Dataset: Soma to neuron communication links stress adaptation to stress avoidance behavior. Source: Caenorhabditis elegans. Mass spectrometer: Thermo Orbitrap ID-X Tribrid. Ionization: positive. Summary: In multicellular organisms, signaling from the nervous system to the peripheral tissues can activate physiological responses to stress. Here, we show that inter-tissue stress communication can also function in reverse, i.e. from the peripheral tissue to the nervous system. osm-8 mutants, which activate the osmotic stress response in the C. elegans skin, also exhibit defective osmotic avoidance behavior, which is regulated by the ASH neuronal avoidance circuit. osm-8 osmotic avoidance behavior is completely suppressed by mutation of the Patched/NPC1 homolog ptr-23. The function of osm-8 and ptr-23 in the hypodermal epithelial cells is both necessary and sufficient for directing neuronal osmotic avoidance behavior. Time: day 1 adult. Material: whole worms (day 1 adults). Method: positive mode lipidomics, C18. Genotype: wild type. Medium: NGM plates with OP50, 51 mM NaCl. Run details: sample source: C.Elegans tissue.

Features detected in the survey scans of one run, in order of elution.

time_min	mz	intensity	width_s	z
2.95	309.2786	6.4e5	30	1
2.95	694.4284	3.2e5	12	1
2.95	645.3959	2.4e5	23	-
2.95	450.3059	1.6e5	143	-
2.95	610.3706	1.5e5	11	-
2.98	636.3866	6.6e5	8	1
2.98	660.3866	2.6e5	24	-
2.98	431.3150	1.9e5	9	-
2.98	710.4225	1.6e5	14	-
2.98	494.3230	1.6e5	6	-
3.00	602.3505	1.8e6	17	1
3.00	615.3459	5.7e5	18	1
3.00	492.3242	5.3e5	6	-
3.00	423.2196	2.8e5	15	-
3.00	732.4444	2.7e5	11	-
3.00	475.2972	2.6e5	8	-
3.00	579.2745	2.6e5	18	-
3.00	319.2841	2.2e5	23	-
3.00	734.4394	1.5e5	21	-
3.03	746.4392	4.9e5	18	1
3.06	606.3762	1.0e6	17	1
3.06	557.2926	3.9e5	17	1
3.06	468.9710	3.7e5	12	-
3.06	534.3543	1.6e5	9	-
3.08	526.4311	5.2e5	23	1
3.08	275.2579	1.5e5	27	-
3.11	787.5262	3.0e5	18	2
3.11	370.3678	3.0e5	6	-
3.11	450.2695	2.2e5	316	-
3.13	1165.7464	1.9e6	8	1
3.13	482.4049	7.5e5	23	1
3.13	469.3055	3.7e5	12	3
3.13	525.3532	3.6e5	17	3
3.13	389.2536	3.0e5	8	3
3.13	670.4077	2.7e5	29	1
3.13	270.2790	2.1e5	9	-
3.16	702.9529	7.7e5	12	2
3.16	438.3787	7.2e5	23	1
3.16	676.4178	7.0e5	12	1
3.16	646.4077	4.1e5	23	1
3.16	374.2172	2.6e5	316	-
3.16	755.4684	2.6e5	8	-
3.16	1404.8987	2.2e5	12	1
3.21	502.2903	8.8e5	8	1
3.21	298.2739	7.0e5	12	1
3.21	311.2943	4.5e5	73	-
3.23	339.2891	1.4e6	8	1
3.23	684.4231	8.2e5	18	1
3.23	1008.6998	6.0e5	8	1
3.23	748.4553	2.3e5	15	-
3.26	896.4633	9.9e5	6	1
3.26	608.3926	5.3e5	8	1
3.26	1001.6564	2.9e5	6	-
3.26	1018.5820	2.9e5	8	1
3.26	580.4079	2.1e5	6	-
3.26	316.2845	1.9e5	9	-
3.26	744.4442	1.8e5	30	-
3.26	332.8716	1.6e5	11	-
3.28	544.3370	1.7e6	8	1
3.28	1057.7905	1.3e6	6	1
3.28	1050.7468	9.4e5	6	1
3.28	587.4523	5.6e5	6	-
3.28	594.3760	3.5e5	12	-
3.28	550.3749	3.5e5	6	-
3.28	659.4112	2.2e5	18	-
3.28	734.4596	2.1e5	14	-
3.28	443.3342	2.0e5	18	-
3.28	696.4232	1.8e5	20	-
3.28	329.1958	1.5e5	169	-
3.28	527.3865	1.5e5	8	-
3.31	510.3554	5.4e5	9	-
3.31	394.3525	4.7e5	21	-
3.31	758.4594	4.2e5	11	1
3.31	428.3731	3.8e5	11	1
3.31	377.3260	3.5e5	21	-
3.31	316.3208	3.2e5	11	-
3.34	414.3576	1.6e6	9	1
3.34	708.4441	5.3e5	9	1
3.34	648.3865	4.0e5	14	1
3.34	393.7549	2.4e5	6	-
3.34	452.3732	2.2e5	20	-
3.34	770.4596	2.1e5	15	-
3.36	786.5032	7.3e5	8	1
3.36	658.4076	4.8e5	21	-
3.36	624.3868	4.7e5	11	1
3.36	350.3263	2.7e5	21	-
3.36	650.4025	1.9e5	11	1
3.39	393.3362	2.9e5	26	-
3.39	362.2536	1.5e5	137	-
3.41	702.4337	5.6e5	12	1
3.41	502.2902	3.8e5	6	-
3.41	508.3393	3.3e5	9	-
3.41	714.4338	2.7e5	15	-
3.41	688.4180	1.9e5	53	1
3.44	333.2998	3.9e5	20	1
3.44	486.3450	2.9e5	8	-
3.46	439.3028	1.7e6	9	1
3.46	417.3209	1.7e6	8	1
3.46	434.3474	6.3e5	9	-
3.46	310.2739	3.2e5	6	-
